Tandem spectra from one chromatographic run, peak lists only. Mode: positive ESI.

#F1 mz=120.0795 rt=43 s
S [over 30%]: 120.0804
M [10 to 30%]: 103.0547
W [up to 10%]: 84.0441 / 93.0706 / 118.0586

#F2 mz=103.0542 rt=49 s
S [over 30%]: 103.0540
W [up to 10%]: 102.0438 / 102.0903 / 102.1237

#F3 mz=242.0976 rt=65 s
S [over 30%]: 242.0990
M [10 to 30%]: 145.0949 / 225.9530
W [up to 10%]: 112.0374 / 121.0485 / 132.9553 / 139.0507 / 153.0528 / 156.0367 / 177.9496 / 203.8776 / 223.9048

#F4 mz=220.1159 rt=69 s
S [over 30%]: 220.1178
M [10 to 30%]: 90.0531 / 202.1063
W [up to 10%]: 88.0389 / 116.0304 / 117.0381 / 120.0338 / 121.0134 / 124.0677 / 162.9377 / 163.0356 / 173.9918 / 174.1146 / 193.0010

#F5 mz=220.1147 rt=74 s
S [over 30%]: 90.0563 / 202.1072 / 220.1167
M [10 to 30%]: 184.0882
W [up to 10%]: 91.0557 / 98.9847 / 114.0563 / 124.0767 / 166.0700 / 178.1212 / 186.9311 / 218.0860

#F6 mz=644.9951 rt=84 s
S [over 30%]: 237.0227 / 275.0588 / 339.8822 / 438.8432 / 464.9395 / 483.9813 / 486.8542 / 579.9149 / 589.8867 / 598.1041 / 611.1566 / 622.0429 / 643.2794

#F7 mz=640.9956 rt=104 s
S [over 30%]: 175.0368 / 233.0237 / 349.0984 / 382.9937 / 425.9444 / 440.8946 / 464.9788 / 493.8567 / 497.0218 / 512.0311 / 520.6732 / 537.0793 / 541.9559 / 639.1464

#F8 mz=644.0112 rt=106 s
S [over 30%]: 644.0059
M [10 to 30%]: 421.9499 / 639.9910
W [up to 10%]: 80.9452 / 252.8852 / 339.2242 / 351.0630 / 362.0001 / 455.1422 / 477.0953 / 500.7408 / 540.9481 / 556.0667 / 611.1540

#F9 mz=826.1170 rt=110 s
S [over 30%]: 188.0718 / 622.0261
M [10 to 30%]: 205.0961 / 206.0959 / 269.9442 / 339.0913 / 455.0830 / 477.9932 / 623.0439 / 624.0355 / 725.3197 / 795.7444
W [up to 10%]: 201.0674 / 644.0390

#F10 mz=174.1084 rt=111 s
S [over 30%]: 100.0744
M [10 to 30%]: 118.0868 / 174.1102
W [up to 10%]: 131.9257 / 132.0014 / 146.0573 / 151.9344 / 156.0946 / 170.9610

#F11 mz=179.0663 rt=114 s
S [over 30%]: 91.0537 / 119.0480 / 179.0646
M [10 to 30%]: 96.9267 / 139.9783 / 156.9727 / 170.8996

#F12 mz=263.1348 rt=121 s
S [over 30%]: 261.1296 / 263.1310
W [up to 10%]: 86.0970 / 132.1010 / 160.9943 / 162.8814 / 191.0726 / 237.0260 / 244.1896 / 245.1058 / 245.2290 / 247.1152

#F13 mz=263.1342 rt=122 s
S [over 30%]: 261.1281
M [10 to 30%]: 263.1345
W [up to 10%]: 147.1181 / 162.0465 / 169.0795 / 218.9647 / 240.9370 / 241.0040

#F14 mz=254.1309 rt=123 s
S [over 30%]: 89.0591 / 103.0373 / 133.0848 / 207.1214 / 239.1472
M [10 to 30%]: 121.0841 / 235.1165
W [up to 10%]: 87.0422 / 119.0697 / 131.0697 / 147.0646 / 151.0899 / 177.1120 / 239.1052

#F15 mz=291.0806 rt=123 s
S [over 30%]: 231.0791 / 289.0872
M [10 to 30%]: 291.0781
W [up to 10%]: 88.0741 / 136.0726 / 148.0578 / 165.0596 / 167.0950 / 227.1840 / 229.0565 / 239.0270 / 247.1148 / 249.0415 / 251.8594

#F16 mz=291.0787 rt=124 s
S [over 30%]: 289.0883
W [up to 10%]: 136.0757 / 140.0580 / 155.1017 / 189.0386 / 195.0619 / 207.0518 / 208.0259 / 231.0802 / 232.0811 / 262.0407 / 275.0953 / 287.9997 / 289.0429

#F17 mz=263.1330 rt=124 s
S [over 30%]: 261.1294
M [10 to 30%]: 263.1329
W [up to 10%]: 134.9982 / 142.0434 / 146.0773 / 199.1334 / 221.0748 / 232.9330 / 257.0239 / 257.1077 / 259.0606 / 261.0748

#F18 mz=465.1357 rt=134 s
S [over 30%]: 465.1405
M [10 to 30%]: 421.1934 / 462.2647
W [up to 10%]: 169.0133 / 254.1085 / 283.1104 / 322.9877 / 336.1570 / 337.1459 / 368.0162 / 379.0258 / 385.1318 / 421.1119 / 463.2087

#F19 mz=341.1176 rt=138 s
S [over 30%]: 341.1154
M [10 to 30%]: 133.0803 / 280.0460
W [up to 10%]: 92.0585 / 124.9855 / 136.0776 / 162.0725 / 173.9611 / 183.0978 / 197.0821 / 298.1484 / 299.0480 / 325.1320 / 339.1414

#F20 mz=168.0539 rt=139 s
S [over 30%]: 168.0538
M [10 to 30%]: 79.0526 / 125.9834
W [up to 10%]: 77.0393 / 80.0533 / 84.9594 / 105.0315 / 141.0218 / 143.9942 / 148.0551 / 149.0231 / 149.9626 / 151.0378 / 151.0967

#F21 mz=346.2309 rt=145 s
S [over 30%]: 89.0585 / 133.0848 / 327.2001 / 328.2038
M [10 to 30%]: 177.1116
W [up to 10%]: 90.0618 / 178.1143 / 221.1354 / 239.1499 / 283.1728 / 329.2053 / 344.2287

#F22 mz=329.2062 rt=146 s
S [over 30%]: 89.0583 / 133.0853 / 177.1103 / 327.2007
M [10 to 30%]: 134.0867 / 283.1772
W [up to 10%]: 87.0434 / 107.0706 / 178.1155 / 195.1209 / 221.1352 / 239.1472

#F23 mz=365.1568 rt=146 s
S [over 30%]: 363.1612 / 365.1573
W [up to 10%]: 305.1582 / 306.1616

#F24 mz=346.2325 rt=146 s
S [over 30%]: 89.0584 / 133.0847 / 327.2003
M [10 to 30%]: 177.1108 / 328.2039
W [up to 10%]: 134.0894 / 221.1376 / 239.1480 / 283.1739 / 329.2075 / 344.2281

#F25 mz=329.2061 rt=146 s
S [over 30%]: 89.0588 / 133.0849 / 177.1113 / 327.2002
M [10 to 30%]: 134.0889 / 239.1475 / 283.1746
W [up to 10%]: 87.0426 / 90.0615 / 131.0721 / 151.0926 / 178.1144 / 195.1191 / 221.1374

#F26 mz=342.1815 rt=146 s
S [over 30%]: 133.0846 / 327.2003
M [10 to 30%]: 89.0586 / 177.1109
W [up to 10%]: 103.0377 / 221.1377 / 239.1461 / 283.1729 / 328.2034

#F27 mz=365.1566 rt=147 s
S [over 30%]: 363.1608
M [10 to 30%]: 305.1551 / 365.1581

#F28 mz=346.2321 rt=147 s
S [over 30%]: 89.0586 / 133.0844 / 327.1996
M [10 to 30%]: 177.1104 / 328.2026
W [up to 10%]: 90.0629 / 134.0878 / 178.1141 / 221.1352 / 239.1465 / 283.1764 / 329.2064 / 344.2281

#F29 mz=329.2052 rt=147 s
S [over 30%]: 89.0588 / 133.0845 / 327.2009
M [10 to 30%]: 134.0878 / 177.1097 / 221.1379
W [up to 10%]: 87.0424 / 90.0632 / 107.0658 / 178.1139 / 195.1197 / 196.1281 / 239.1507 / 283.1686

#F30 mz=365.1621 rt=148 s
S [over 30%]: 363.1614
M [10 to 30%]: 305.1562
W [up to 10%]: 306.1600 / 365.1657

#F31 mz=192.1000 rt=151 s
S [over 30%]: 192.1009
M [10 to 30%]: 156.9748 / 174.0502
W [up to 10%]: 97.9910 / 109.1009 / 116.9814 / 128.0731 / 147.1135 / 174.0800 / 181.0395

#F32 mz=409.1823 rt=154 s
S [over 30%]: 407.1898 / 409.1831
W [up to 10%]: 164.0729 / 175.8398 / 212.0441 / 250.1054 / 332.2158 / 338.1277 / 349.1813 / 350.1885 / 400.7058 / 407.1345

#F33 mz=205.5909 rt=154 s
S [over 30%]: 145.0148 / 161.0626
M [10 to 30%]: 139.0473 / 143.0003 / 148.0024 / 149.9852 / 152.0594 / 153.9740 / 170.1897 / 181.0365 / 182.0164 / 183.0740 / 189.0437 / 191.0344

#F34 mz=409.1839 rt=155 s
S [over 30%]: 407.1882
M [10 to 30%]: 349.1825 / 409.1864

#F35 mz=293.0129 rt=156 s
S [over 30%]: 293.0108
W [up to 10%]: 131.0641 / 132.0361 / 148.0550 / 189.0242 / 199.9526 / 207.0885 / 214.9994 / 237.1072 / 243.1421 / 259.0745 / 272.9183 / 280.9195 / 291.1204

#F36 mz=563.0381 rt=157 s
S [over 30%]: 293.0122
M [10 to 30%]: 294.0117 / 295.0152
W [up to 10%]: 239.0822 / 271.0255 / 291.0934 / 311.0181 / 327.2135 / 341.1696 / 410.0298 / 465.1272 / 481.2677 / 482.2122 / 534.6435

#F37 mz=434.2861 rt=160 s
S [over 30%]: 133.0846 / 415.2528 / 432.2801
M [10 to 30%]: 89.0588 / 177.1104 / 416.2563
W [up to 10%]: 134.0887 / 221.1362 / 265.1622 / 327.2026 / 371.2292 / 417.2593 / 434.2851

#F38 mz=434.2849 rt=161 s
S [over 30%]: 133.0843 / 415.2530 / 432.2800
M [10 to 30%]: 89.0586 / 177.1109 / 416.2577
W [up to 10%]: 134.0878 / 221.1371 / 265.1627 / 327.2003 / 371.2271 / 417.2589

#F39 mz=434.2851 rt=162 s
S [over 30%]: 89.0590 / 133.0847 / 415.2534 / 432.2792
M [10 to 30%]: 177.1104 / 416.2568
W [up to 10%]: 134.0877 / 221.1369 / 265.1622 / 327.1991 / 371.2274 / 417.2603

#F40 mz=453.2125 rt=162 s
S [over 30%]: 451.2147
M [10 to 30%]: 393.2084 / 453.2108
W [up to 10%]: 394.2137

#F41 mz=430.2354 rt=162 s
S [over 30%]: 89.0589 / 133.0847 / 415.2534
M [10 to 30%]: 177.1112 / 416.2549
W [up to 10%]: 87.0427 / 103.0375 / 134.0883 / 221.1365 / 265.1617 / 327.1978 / 371.2269

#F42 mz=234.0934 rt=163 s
S [over 30%]: 234.0919
M [10 to 30%]: 139.0494 / 152.0589 / 161.0636 / 190.0628 / 205.0868
W [up to 10%]: 91.0554 / 107.0521 / 135.1137 / 147.0779 / 157.8676 / 159.0486 / 183.0702 / 189.0246

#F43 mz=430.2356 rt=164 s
S [over 30%]: 89.0584 / 103.0369 / 133.0848 / 415.2512
M [10 to 30%]: 177.1100 / 221.1401
W [up to 10%]: 87.0417 / 134.0883 / 147.0626 / 191.0874 / 235.1198 / 265.1650 / 416.2579 / 430.2379

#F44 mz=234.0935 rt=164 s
S [over 30%]: 234.0924
M [10 to 30%]: 174.0736 / 203.0753 / 205.0905
W [up to 10%]: 107.0812 / 119.0274 / 151.0681 / 160.9833 / 161.0639 / 163.0251 / 173.0561 / 189.0442 / 195.0833 / 207.0586

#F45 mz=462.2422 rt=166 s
S [over 30%]: 89.0582 / 103.0371 / 133.0853 / 177.1112 / 443.2114 / 459.2808 / 460.2379
M [10 to 30%]: 87.0427 / 134.0868 / 191.0883 / 235.1150 / 397.2037 / 407.1878 / 460.2764

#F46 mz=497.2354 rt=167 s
S [over 30%]: 497.2352
M [10 to 30%]: 495.2423
W [up to 10%]: 149.1054 / 184.0112 / 207.0092 / 251.1220 / 252.9205 / 254.0058 / 293.1140 / 300.1723 / 351.1002 / 452.2400 / 473.0909 / 495.0883

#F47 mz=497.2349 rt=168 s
S [over 30%]: 495.2414 / 497.2366
M [10 to 30%]: 437.2367
W [up to 10%]: 419.2350

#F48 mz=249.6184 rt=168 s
S [over 30%]: 189.0406 / 205.0939 / 207.0543 / 227.1027 / 233.0678
M [10 to 30%]: 107.0794 / 126.0928 / 139.0508 / 145.0130 / 147.0015 / 148.0561 / 164.0298 / 183.0348 / 208.0378

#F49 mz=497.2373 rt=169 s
S [over 30%]: 495.2401
M [10 to 30%]: 437.2344 / 497.2418
W [up to 10%]: 438.2395

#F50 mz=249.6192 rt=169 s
S [over 30%]: 145.0162 / 161.0638 / 174.0745 / 207.0505 / 227.1003 / 233.0684
M [10 to 30%]: 152.0576 / 164.0340 / 168.0750 / 189.0407 / 205.0883 / 211.0148 / 220.0916 / 234.0717

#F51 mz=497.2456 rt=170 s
S [over 30%]: 495.2413
M [10 to 30%]: 437.2358
W [up to 10%]: 438.2409 / 497.2437

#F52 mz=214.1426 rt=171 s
S [over 30%]: 126.0898 / 214.1408
M [10 to 30%]: 83.0831 / 196.1344
W [up to 10%]: 127.0931 / 154.1236 / 197.1276

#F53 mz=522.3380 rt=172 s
S [over 30%]: 89.0588 / 133.0845 / 503.3055 / 520.3328
M [10 to 30%]: 177.1111 / 504.3095
W [up to 10%]: 87.0427 / 134.0876 / 221.1375 / 265.1623 / 309.1885 / 459.2791 / 505.3112 / 522.3383

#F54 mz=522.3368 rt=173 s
S [over 30%]: 133.0849 / 503.3057 / 520.3324
M [10 to 30%]: 89.0587 / 177.1107 / 504.3093
W [up to 10%]: 87.0430 / 134.0883 / 221.1367 / 265.1623 / 309.1902 / 459.2804 / 505.3091 / 522.3379

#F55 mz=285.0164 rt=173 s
S [over 30%]: 156.0106 / 285.0200
M [10 to 30%]: 92.0474 / 108.0420
W [up to 10%]: 157.0123

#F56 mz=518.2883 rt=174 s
S [over 30%]: 89.0586 / 133.0845 / 503.3054
M [10 to 30%]: 177.1109 / 504.3087
W [up to 10%]: 87.0431 / 103.0374 / 131.0703 / 134.0892 / 221.1357 / 265.1636 / 309.1899 / 459.2812 / 518.2891

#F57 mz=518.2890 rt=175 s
S [over 30%]: 89.0586 / 133.0851 / 503.3057
M [10 to 30%]: 103.0376 / 177.1110 / 504.3082
W [up to 10%]: 87.0421 / 131.0677 / 191.0930 / 221.1356 / 235.1154 / 265.1642 / 309.1889 / 518.2949

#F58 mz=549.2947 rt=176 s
S [over 30%]: 103.0377 / 495.2434 / 531.2661 / 549.2930
M [10 to 30%]: 89.0593 / 133.0847 / 147.0639 / 177.1095 / 235.1148 / 279.1447 / 437.2315 / 485.2584 / 532.2678
W [up to 10%]: 191.0903

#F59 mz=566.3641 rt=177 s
S [over 30%]: 89.0589 / 133.0846 / 547.3316 / 564.3578
M [10 to 30%]: 177.1105 / 548.3346
W [up to 10%]: 87.0428 / 90.0622 / 134.0868 / 221.1383 / 265.1637 / 309.1939 / 549.3375 / 566.3633

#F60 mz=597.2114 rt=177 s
S [over 30%]: 597.2122
W [up to 10%]: 123.0453 / 231.8631 / 237.0689 / 247.0184 / 247.0384 / 287.1422 / 323.1033 / 339.2202 / 367.1342 / 368.1494 / 472.1599 / 473.1982 / 520.1868

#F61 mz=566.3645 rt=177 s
S [over 30%]: 547.3316 / 564.3584
M [10 to 30%]: 89.0588 / 133.0845 / 177.1111 / 548.3347
W [up to 10%]: 221.1372 / 265.1644 / 309.1897 / 549.3375 / 566.3651

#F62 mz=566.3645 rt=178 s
S [over 30%]: 547.3322 / 564.3585
M [10 to 30%]: 89.0588 / 133.0847 / 177.1108 / 548.3345
W [up to 10%]: 221.1380 / 549.3405 / 566.3646

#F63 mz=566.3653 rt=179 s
S [over 30%]: 133.0846 / 547.3323 / 564.3582
M [10 to 30%]: 89.0588 / 177.1107 / 548.3378
W [up to 10%]: 87.0416 / 131.0708 / 134.0880 / 221.1377 / 265.1635 / 459.2794 / 549.3377 / 566.3649

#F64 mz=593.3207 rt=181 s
S [over 30%]: 89.0585 / 103.0376 / 133.0842 / 177.1101 / 591.3586
M [10 to 30%]: 221.1365 / 539.2665 / 575.2934 / 593.3216
W [up to 10%]: 87.0426 / 131.0697 / 235.1171 / 265.1624 / 309.1904

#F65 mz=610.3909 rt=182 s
S [over 30%]: 591.3580 / 608.3854
M [10 to 30%]: 89.0588 / 133.0847 / 177.1105 / 592.3636
W [up to 10%]: 87.0434 / 221.1363 / 593.3649 / 610.3875

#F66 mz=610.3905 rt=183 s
S [over 30%]: 591.3586 / 608.3855
M [10 to 30%]: 89.0586 / 133.0848 / 592.3632
W [up to 10%]: 177.1103 / 221.1370 / 593.3658 / 610.3904

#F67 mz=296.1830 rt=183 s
S [over 30%]: 89.0589 / 133.0848 / 177.1125
M [10 to 30%]: 80.0521 / 102.0658 / 111.0754 / 124.0820 / 155.0997
W [up to 10%]: 110.8606 / 120.0795 / 195.1291 / 199.1274 / 208.0370 / 227.1397

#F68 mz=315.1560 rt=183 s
S [over 30%]: 315.1561
M [10 to 30%]: 89.0592
W [up to 10%]: 144.0786 / 161.0650 / 166.0888 / 177.1113 / 178.1004 / 188.0974 / 189.0404 / 190.8656 / 196.0860 / 207.0487 / 233.0701 / 251.0810

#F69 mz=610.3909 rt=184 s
S [over 30%]: 591.3591 / 608.3859
M [10 to 30%]: 89.0585 / 133.0847 / 592.3611
W [up to 10%]: 87.0422 / 131.0708 / 175.0955 / 177.1112 / 221.1369 / 265.1622 / 353.2163 / 593.3567 / 610.3942

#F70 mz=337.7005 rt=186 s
S [over 30%]: 89.0597 / 133.0853 / 144.0742 / 166.0901 / 188.1037 / 210.1197 / 315.1577 / 329.1907
M [10 to 30%]: 177.1106 / 189.0422 / 199.1281 / 251.0805 / 254.1441 / 277.0942

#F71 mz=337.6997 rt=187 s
S [over 30%]: 89.0581 / 144.0771 / 166.0866 / 188.1023
M [10 to 30%]: 133.0866 / 177.1106 / 183.0751 / 189.0421 / 210.1169 / 221.1394 / 315.1559 / 329.1970 / 329.6900
W [up to 10%]: 277.0963

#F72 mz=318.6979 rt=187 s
S [over 30%]: 89.0582 / 124.0793 / 133.0852 / 155.1002 / 177.1103
M [10 to 30%]: 80.0537 / 102.0662 / 221.1386
W [up to 10%]: 87.0438 / 90.0628 / 107.0679 / 134.0888 / 146.0928 / 168.1057

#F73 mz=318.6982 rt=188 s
S [over 30%]: 89.0582 / 124.0786 / 133.0845 / 155.0978 / 177.1095
M [10 to 30%]: 80.0530 / 102.0668 / 111.0737 / 134.0913 / 146.0954 / 199.1333
W [up to 10%]: 90.0598 / 221.1346 / 243.1159

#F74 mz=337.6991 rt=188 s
S [over 30%]: 89.0580 / 133.0856 / 144.0746 / 166.0849 / 177.1090 / 182.0785 / 188.1008 / 329.1861
M [10 to 30%]: 164.0721 / 210.1117 / 218.1019 / 240.1131 / 251.0815 / 329.6861

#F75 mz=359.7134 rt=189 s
S [over 30%]: 89.0586 / 133.0843 / 144.0746 / 166.0891 / 210.1160 / 351.2020
M [10 to 30%]: 145.0154 / 177.1079 / 188.1022 / 221.1381 / 232.1296 / 254.1422 / 351.6991
W [up to 10%]: 155.0982

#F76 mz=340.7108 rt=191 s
S [over 30%]: 89.0595 / 133.0855 / 155.0971 / 177.1129
M [10 to 30%]: 80.0548 / 124.0797 / 146.0943
W [up to 10%]: 87.0414 / 102.0653 / 107.0708 / 131.0668 / 164.1045 / 186.1163 / 221.1354

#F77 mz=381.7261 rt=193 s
S [over 30%]: 89.0582 / 133.0849 / 144.0748 / 166.0888 / 177.1100 / 188.1018 / 373.2129
M [10 to 30%]: 102.0672 / 199.1255 / 210.1147 / 221.1357 / 232.1301 / 362.7236 / 371.2372

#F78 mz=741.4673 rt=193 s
S [over 30%]: 89.0583 / 133.0854 / 723.4367 / 741.4677
M [10 to 30%]: 177.1108 / 724.4432
W [up to 10%]: 87.0419 / 90.0611 / 117.0909 / 131.0660 / 175.0919 / 221.1386 / 265.1605 / 397.2412

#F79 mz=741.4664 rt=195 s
S [over 30%]: 89.0583 / 133.0849 / 177.1105 / 723.4364 / 741.4641
M [10 to 30%]: 87.0442 / 221.1368 / 724.4348
W [up to 10%]: 131.0606 / 175.0917 / 178.1149 / 265.1646 / 436.8402 / 725.4481

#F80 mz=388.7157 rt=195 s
S [over 30%]: 89.0583 / 103.0376 / 133.0835 / 188.1020 / 380.1974
M [10 to 30%]: 103.0741 / 147.0647 / 151.0600 / 173.0797 / 177.1106 / 210.1167 / 221.1409 / 235.1138 / 254.1430

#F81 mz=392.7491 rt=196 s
S [over 30%]: 89.0587 / 133.0849 / 155.0990 / 177.1119 / 391.1938
M [10 to 30%]: 124.0799 / 144.0763 / 146.0934 / 199.1203 / 221.1340 / 243.1521 / 309.1858 / 384.2367
W [up to 10%]: 134.0899

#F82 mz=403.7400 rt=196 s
S [over 30%]: 89.0586 / 133.0850 / 166.0889 / 177.1108 / 188.1024 / 210.1154 / 384.2361 / 395.2259
M [10 to 30%]: 144.0762 / 199.1230 / 221.1384 / 232.1301 / 384.7401 / 392.7503

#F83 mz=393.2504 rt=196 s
S [over 30%]: 89.0593 / 133.0852 / 177.1113
M [10 to 30%]: 155.0983 / 166.0895 / 199.1232 / 221.1394 / 243.1512 / 384.2362 / 391.1915
W [up to 10%]: 124.0811 / 188.1027 / 210.1161 / 384.7343

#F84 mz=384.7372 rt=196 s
S [over 30%]: 89.0589 / 133.0854 / 155.0980 / 177.1114
M [10 to 30%]: 80.0536 / 102.0674 / 124.0773 / 221.1361
W [up to 10%]: 90.0613 / 146.0934 / 168.1094 / 178.1142 / 199.1232 / 243.1478

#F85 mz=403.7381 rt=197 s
S [over 30%]: 89.0584 / 133.0848 / 144.0759 / 166.0893 / 177.1113 / 188.1026 / 210.1158 / 221.1373 / 384.2365 / 395.2244
M [10 to 30%]: 232.1276 / 254.1400 / 384.7357 / 395.7283

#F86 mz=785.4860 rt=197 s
S [over 30%]: 89.0584 / 133.0847 / 177.1106 / 767.4688 / 785.4928
M [10 to 30%]: 134.0883 / 265.1575 / 768.4739 / 769.4631
W [up to 10%]: 87.0426 / 88.8900 / 131.0686 / 179.1165 / 221.1316

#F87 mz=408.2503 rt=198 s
S [over 30%]: 89.0585 / 133.0850 / 177.1126 / 221.1395 / 406.2187
M [10 to 30%]: 102.0686 / 103.0364 / 124.0802 / 155.0978 / 199.1216 / 243.1543 / 406.7168
W [up to 10%]: 87.0421 / 144.0816

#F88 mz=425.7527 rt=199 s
S [over 30%]: 89.0587 / 133.0849 / 166.0887 / 177.1116 / 188.1025 / 210.1158 / 232.1291 / 406.2506 / 417.2403 / 417.7408
M [10 to 30%]: 144.0769 / 221.1384 / 243.1505 / 406.7547

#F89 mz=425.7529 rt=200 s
S [over 30%]: 89.0588 / 133.0849 / 144.0766 / 166.0893 / 177.1107 / 188.1024 / 210.1150 / 417.2390
M [10 to 30%]: 221.1407 / 232.1295 / 254.1447 / 406.2476 / 406.7496 / 417.7412

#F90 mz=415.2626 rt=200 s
S [over 30%]: 89.0583 / 133.0850 / 177.1117 / 221.1372
M [10 to 30%]: 103.0378 / 124.0796 / 144.0754 / 155.0988 / 166.0878 / 199.1238 / 265.1647 / 406.2485 / 413.2030
W [up to 10%]: 80.0544

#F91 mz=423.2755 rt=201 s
S [over 30%]: 89.0582 / 103.0371 / 133.0846 / 166.0883 / 177.1107 / 221.1358 / 406.2502
M [10 to 30%]: 188.1034 / 199.1239 / 265.1632 / 406.7485 / 414.7639 / 415.2618 / 417.2390

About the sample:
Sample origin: Homo sapiens
Acquired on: maXis
Study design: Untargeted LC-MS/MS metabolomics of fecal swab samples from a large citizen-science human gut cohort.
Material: feces
Extract: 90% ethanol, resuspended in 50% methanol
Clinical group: unhealthy (not otherwise specified)
Dataset: AmericanGut3K dataset
Repository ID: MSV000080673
